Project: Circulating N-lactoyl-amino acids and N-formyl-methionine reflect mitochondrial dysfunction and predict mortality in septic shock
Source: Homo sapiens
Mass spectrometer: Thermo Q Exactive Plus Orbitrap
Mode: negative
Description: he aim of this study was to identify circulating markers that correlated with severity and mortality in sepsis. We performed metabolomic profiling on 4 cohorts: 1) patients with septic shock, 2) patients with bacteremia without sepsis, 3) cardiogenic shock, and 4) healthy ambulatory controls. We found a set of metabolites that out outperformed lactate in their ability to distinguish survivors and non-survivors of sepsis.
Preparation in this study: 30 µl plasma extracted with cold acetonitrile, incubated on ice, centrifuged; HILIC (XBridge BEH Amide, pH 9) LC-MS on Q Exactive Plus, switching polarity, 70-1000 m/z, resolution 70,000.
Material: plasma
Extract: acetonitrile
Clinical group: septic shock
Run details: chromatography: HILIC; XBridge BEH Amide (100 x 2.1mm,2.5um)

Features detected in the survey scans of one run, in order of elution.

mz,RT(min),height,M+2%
173.009,6.33,3.3e5,-
457.030,6.33,3.0e5,-
431.023,6.33,2.2e5,-
135.027,6.33,2.0e5,-
115.004,6.33,1.7e5,-
201.025,6.33,1.5e5,-
215.010,6.33,1.3e5,-
262.955,6.33,9.6e4,-
103.004,6.35,1.0e5,-
146.025,6.35,8.5e4,-
96.970,6.35,8.4e4,-
238.093,6.35,6.0e4,-
152.046,6.35,5.2e4,-
94.030,6.35,4.5e4,-
204.971,6.37,8.0e5,-
164.978,6.37,3.2e5,-
270.942,6.37,2.7e5,-
91.030,6.37,2.1e5,-
93.010,6.37,1.3e5,-
157.087,6.37,5.3e4,-
199.170,6.37,5.3e4,-
126.905,6.37,4.9e4,-
117.056,6.37,4.7e4,-
396.115,6.37,4.5e4,-
487.931,6.37,3.6e4,-
108.020,6.37,3.2e4,-
311.969,6.37,3.0e4,-
286.974,6.39,5.4e5,-
144.975,6.39,1.8e5,-
96.009,6.39,1.5e5,-
182.989,6.39,1.4e5,-
162.960,6.39,1.2e5,-
744.912,6.39,4.7e4,-
84.991,6.39,4.3e4,-
229.966,6.39,4.3e4,-
116.934,6.39,4.1e4,-
224.999,6.39,3.6e4,-
352.945,6.41,2.5e5,-
255.047,6.41,2.1e5,-
277.042,6.41,1.6e5,-
101.981,6.41,6.0e4,-
141.001,6.41,5.6e4,-
581.914,6.41,4.5e4,-
302.948,6.41,4.4e4,-
138.999,6.41,4.4e4,-
580.905,6.41,4.1e4,-
686.870,6.41,3.1e4,-
569.933,6.41,2.8e4,-
215.067,6.43,6.3e5,-
255.060,6.43,3.8e5,-
167.065,6.43,3.4e5,-
434.948,6.43,1.9e5,-
310.935,6.43,1.3e5,-
188.939,6.43,1.2e5,-
540.913,6.43,1.1e5,-
622.916,6.43,7.9e4,-
228.932,6.43,7.2e4,-
149.055,6.43,6.4e4,-
122.968,6.43,5.8e4,-
220.944,6.43,5.7e4,-
288.998,6.43,5.7e4,-
376.907,6.43,5.6e4,-
359.045,6.43,5.3e4,-
105.047,6.43,5.3e4,-
680.958,6.43,4.4e4,-
498.902,6.43,4.3e4,-
337.050,6.43,3.7e4,-
499.911,6.43,3.6e4,-
560.909,6.43,3.4e4,-
127.015,6.43,3.1e4,-
115.015,6.43,3.1e4,-
204.913,6.43,3.0e4,-
572.889,6.43,2.9e4,-
353.149,6.45,6.2e5,-
185.076,6.45,4.1e5,-
105.038,6.45,2.5e5,-
229.093,6.45,2.3e5,-
413.170,6.45,2.2e5,-
416.145,6.45,1.9e5,-
285.989,6.45,1.7e5,-
392.938,6.45,1.2e5,-
474.941,6.45,1.1e5,-
508.218,6.45,1.0e5,-
435.152,6.45,1.0e5,-
352.146,6.45,9.8e4,-
458.910,6.45,9.4e4,-
335.139,6.45,6.7e4,-
171.041,6.45,6.3e4,-
132.020,6.45,5.4e4,-
646.877,6.45,5.3e4,-
728.880,6.45,4.5e4,-
507.926,6.45,4.4e4,-
100.004,6.45,4.3e4,-
143.071,6.45,4.1e4,-
136.991,6.45,3.6e4,-
564.874,6.45,3.6e4,-
391.123,6.45,3.5e4,-
415.141,6.45,3.0e4,-
184.073,6.45,2.9e4,-
73.030,6.48,5.0e5,-
115.076,6.48,1.0e5,-
114.980,6.48,5.7e4,-
122.036,6.48,3.8e4,-
286.916,6.48,3.2e4,-
416.899,6.48,3.1e4,-
91.030,6.50,2.1e5,-
365.988,6.50,8.1e4,-
136.052,6.50,6.7e4,-
296.038,6.52,6.1e5,11
274.105,6.52,2.6e5,-
318.020,6.52,7.9e4,-
107.025,6.52,2.9e4,-
216.909,6.54,8.1e5,-
178.963,6.54,7.4e5,-
194.927,6.54,4.1e5,-
98.965,6.54,2.3e5,-
97.960,6.54,2.0e5,-
140.962,6.54,1.6e5,-
316.045,6.54,1.4e5,-
120.938,6.54,1.1e5,-
236.078,6.54,8.7e4,-
136.953,6.54,7.7e4,-
404.944,6.54,7.3e4,-
202.941,6.54,6.5e4,-
237.871,6.54,5.9e4,-
134.916,6.54,4.8e4,-
433.002,6.54,3.9e4,-
454.984,6.54,3.9e4,-
192.911,6.54,3.3e4,-
210.972,6.54,3.1e4,-
194.906,6.56,5.7e5,-
260.873,6.56,3.9e5,-
282.948,6.56,3.4e5,-
238.891,6.56,3.3e5,-
240.938,6.56,2.5e5,-
342.876,6.56,1.9e5,-
117.929,6.56,1.3e5,-
306.910,6.56,1.3e5,-
143.915,6.56,1.2e5,-
79.957,6.56,9.3e4,-
240.871,6.56,8.8e4,-
195.906,6.56,8.7e4,-
388.913,6.56,8.6e4,-
382.869,6.56,8.1e4,-
424.880,6.56,7.8e4,-
411.020,6.56,7.1e4,-
180.942,6.56,6.2e4,-
238.870,6.56,6.1e4,-
234.872,6.56,5.3e4,-
448.841,6.56,4.4e4,-
464.872,6.56,4.0e4,-
264.899,6.56,3.8e4,-
530.844,6.56,3.8e4,-
476.966,6.56,3.7e4,-
158.934,6.56,3.7e4,-
236.870,6.56,3.1e4,-
162.893,6.56,2.8e4,-
94.981,6.58,6.8e5,-
322.941,6.58,1.9e5,-
364.951,6.58,8.5e4,-
346.902,6.58,6.3e4,-
470.916,6.58,5.9e4,-
486.947,6.58,5.3e4,-
236.953,6.58,4.7e4,-
510.908,6.58,4.6e4,-
552.919,6.58,4.3e4,-
298.922,6.58,4.0e4,-
208.934,6.58,3.2e4,-
165.005,6.58,3.0e4,-
546.875,6.58,2.9e4,-
412.874,6.58,2.8e4,-
494.877,6.58,2.8e4,-
129.019,6.60,2.7e5,-
154.947,6.60,1.8e5,-
232.925,6.60,7.6e4,-
98.949,6.60,7.3e4,-
272.883,6.60,4.7e4,-
99.926,6.60,4.5e4,-
77.016,6.60,3.3e4,-
88.988,6.64,7.0e5,-
248.973,6.64,1.3e5,-
124.040,6.64,5.1e4,-
112.937,6.66,4.1e5,-
291.019,6.66,1.6e5,-
373.009,6.66,1.5e5,-
348.999,6.68,3.5e5,-
201.088,6.68,1.9e5,-
203.067,6.68,1.8e5,-
101.048,6.68,1.6e5,-
639.093,6.68,1.1e5,-
229.083,6.68,8.5e4,-
643.104,6.70,8.5e5,-
203.104,6.70,6.4e5,-
157.098,6.70,6.4e5,-
114.056,6.70,5.1e5,-
215.067,6.70,4.7e5,-
292.100,6.70,4.3e5,-
77.298,6.70,4.2e5,-
328.830,6.70,4.0e5,-
86.025,6.70,3.9e5,-
169.977,6.70,3.2e5,-
625.114,6.70,3.1e5,-
244.001,6.70,3.0e5,-
73.023,6.70,2.3e5,-
123.545,6.70,2.3e5,-
116.072,6.70,2.0e5,-
189.088,6.70,1.8e5,-
87.032,6.70,1.5e5,-
116.035,6.70,1.3e5,-
74.025,6.70,1.1e5,-
165.009,6.72,8.5e5,-
164.510,6.72,7.8e5,-
989.104,6.72,5.2e5,-
681.049,6.72,4.5e5,-
82.259,6.72,4.2e5,-
311.019,6.72,3.0e5,-
168.006,6.72,3.0e5,-
366.986,6.72,2.6e5,-
337.021,6.72,2.3e5,-
95.025,6.72,1.8e5,-
172.998,6.72,1.5e5,-
369.060,6.74,2.7e5,-
330.042,6.74,1.7e5,-
73.030,6.76,6.1e5,-
397.079,6.76,2.1e5,-
348.104,6.76,1.3e5,-
403.100,6.78,8.0e4,-
221.067,6.80,7.3e4,-
411.033,6.80,5.6e4,-
130.087,6.80,5.1e4,-
353.073,6.80,4.9e4,-
227.087,6.80,4.6e4,-
116.983,6.80,4.1e4,-
116.025,6.80,3.3e4,-
307.078,6.82,7.2e5,-
331.079,6.82,2.0e5,-
665.085,6.82,1.9e5,-
636.085,6.82,1.5e5,-
141.011,6.82,8.8e4,-
957.176,6.82,8.1e4,-
223.082,6.82,7.2e4,-
207.014,6.82,6.0e4,-
237.007,6.82,5.8e4,-
235.046,6.82,5.2e4,-
281.249,6.82,4.9e4,-
171.139,6.82,4.5e4,-
143.035,6.82,4.2e4,-
674.033,6.82,3.4e4,-
213.078,6.82,3.0e4,-
96.962,6.82,2.9e4,-
347.003,6.84,8.3e5,-
305.063,6.84,2.1e5,-
687.067,6.84,1.2e5,-
205.035,6.84,9.6e4,-
126.017,6.84,8.6e4,-
127.001,6.84,7.8e4,-
658.068,6.84,3.6e4,-
141.025,6.84,3.4e4,-
627.138,6.85,1.5e5,-
290.913,6.85,1.2e5,-
272.071,6.85,9.1e4,-
530.031,6.85,5.4e4,-
123.902,6.85,4.9e4,-
80.012,6.85,4.3e4,-
161.009,6.85,2.8e4,-
719.007,6.85,2.8e4,-
449.152,6.87,7.7e5,-
209.030,6.87,8.7e4,-
224.073,6.87,7.9e4,-
703.034,6.87,7.8e4,-
336.051,6.87,7.0e4,-
709.050,6.87,6.8e4,-
725.015,6.87,6.4e4,-
141.011,6.87,6.0e4,-
261.073,6.87,5.6e4,-
90.028,6.87,5.6e4,-
157.994,6.87,5.5e4,-
280.043,6.87,4.1e4,-
348.000,6.87,3.8e4,-
233.154,6.87,3.6e4,-
706.043,6.87,2.9e4,-
190.036,6.89,3.5e5,-
433.015,6.89,2.8e5,-
111.009,6.89,2.6e5,-
115.004,6.89,1.3e5,-
85.030,6.89,1.1e5,-
392.131,6.89,1.0e5,-
368.986,6.89,9.3e4,-
291.140,6.89,9.2e4,-
344.013,6.89,8.7e4,-
199.170,6.89,4.8e4,-
350.002,6.89,4.1e4,-
84.009,6.89,4.0e4,-
84.029,6.89,3.5e4,-
291.024,6.89,3.3e4,-
158.912,6.89,3.2e4,-
159.030,6.89,3.1e4,-
141.073,6.89,2.9e4,-
143.108,6.91,7.5e4,-
158.989,6.91,5.1e4,-
185.076,6.91,4.3e4,-
365.988,6.91,3.9e4,-
91.030,6.93,2.3e5,-
122.025,6.93,7.7e4,-
293.135,6.93,6.1e4,-
118.942,6.93,6.0e4,-
196.976,6.93,5.9e4,-
473.008,6.93,5.6e4,-
105.047,6.93,5.5e4,-
177.040,6.93,4.6e4,-
240.007,6.93,4.5e4,-
671.102,6.93,4.1e4,-
247.057,6.93,4.0e4,-
242.985,6.93,3.6e4,-
236.988,6.93,3.5e4,-
541.023,6.93,3.4e4,-
370.981,6.93,3.3e4,-
357.029,6.95,3.2e5,-
439.032,6.95,1.5e5,-
373.003,6.95,1.1e5,-
82.954,6.95,1.1e5,-
117.016,6.95,8.9e4,-
166.014,6.95,7.7e4,-
300.005,6.95,7.3e4,-
515.018,6.95,7.2e4,-
731.032,6.95,5.4e4,-
86.001,6.95,4.0e4,-
294.994,6.95,3.8e4,-
299.156,6.95,3.6e4,-
335.036,6.95,3.4e4,-
530.992,6.95,3.3e4,-
236.023,6.95,3.0e4,-
103.920,6.95,2.9e4,-
359.990,6.95,2.9e4,-
94.981,6.97,3.9e5,-
131.035,7.00,8.8e4,-
315.057,7.02,3.2e4,-
147.030,7.04,2.6e5,-
163.025,7.04,1.0e5,-
307.151,7.04,9.4e4,-
521.035,7.04,5.1e4,-
313.172,7.04,3.4e4,-
240.001,7.04,3.1e4,-
195.051,7.06,3.6e5,-
296.038,7.06,3.1e5,11
174.041,7.06,1.9e5,-
160.025,7.06,1.0e5,-
249.025,7.06,5.2e4,-
120.057,7.06,3.5e4,-
120.012,7.08,2.4e5,-
260.999,7.08,1.6e5,-
351.022,7.08,1.0e5,-
165.019,7.08,5.9e4,-
300.991,7.08,5.2e4,-
141.012,7.08,4.9e4,-
199.969,7.08,4.6e4,-
537.009,7.08,3.5e4,-
74.007,7.08,2.9e4,-
253.032,7.10,4.1e4,-
315.027,7.10,3.2e4,-
179.056,7.12,1.4e5,-
112.040,7.12,9.4e4,-
145.014,7.12,7.9e4,-
141.012,7.12,4.4e4,-
165.040,7.14,1.7e5,-
455.007,7.14,7.7e4,-
151.984,7.14,4.8e4,-
126.905,7.14,4.2e4,-
239.004,7.14,2.8e4,-
448.989,7.16,7.0e4,-
175.072,7.16,4.6e4,-
465.990,7.16,3.0e4,-
723.708,7.18,4.0e4,-
137.996,7.18,2.9e4,-
146.046,7.20,9.2e4,-
202.120,7.20,4.7e4,-
149.045,7.23,3.6e4,-
135.971,7.23,2.9e4,-
273.891,7.25,4.5e4,-
200.945,7.27,5.5e4,-
85.005,7.29,3.1e5,-
286.917,7.29,4.7e4,-
127.051,7.29,3.1e4,-
145.062,7.31,3.1e5,-
154.062,7.36,6.6e5,-
319.027,7.36,2.9e4,-
131.046,7.38,7.5e4,-
182.032,7.40,4.1e5,-
118.051,7.40,5.2e4,-
105.019,7.44,3.9e4,-
98.949,7.46,1.6e5,-
352.946,7.46,4.8e4,-
193.035,7.46,3.8e4,-
215.033,7.46,3.1e4,-
167.021,7.49,2.0e5,-
328.984,7.49,1.4e5,-
183.016,7.49,7.5e4,-
104.036,7.49,5.8e4,-
107.046,7.51,1.5e5,-
270.943,7.51,7.2e4,-
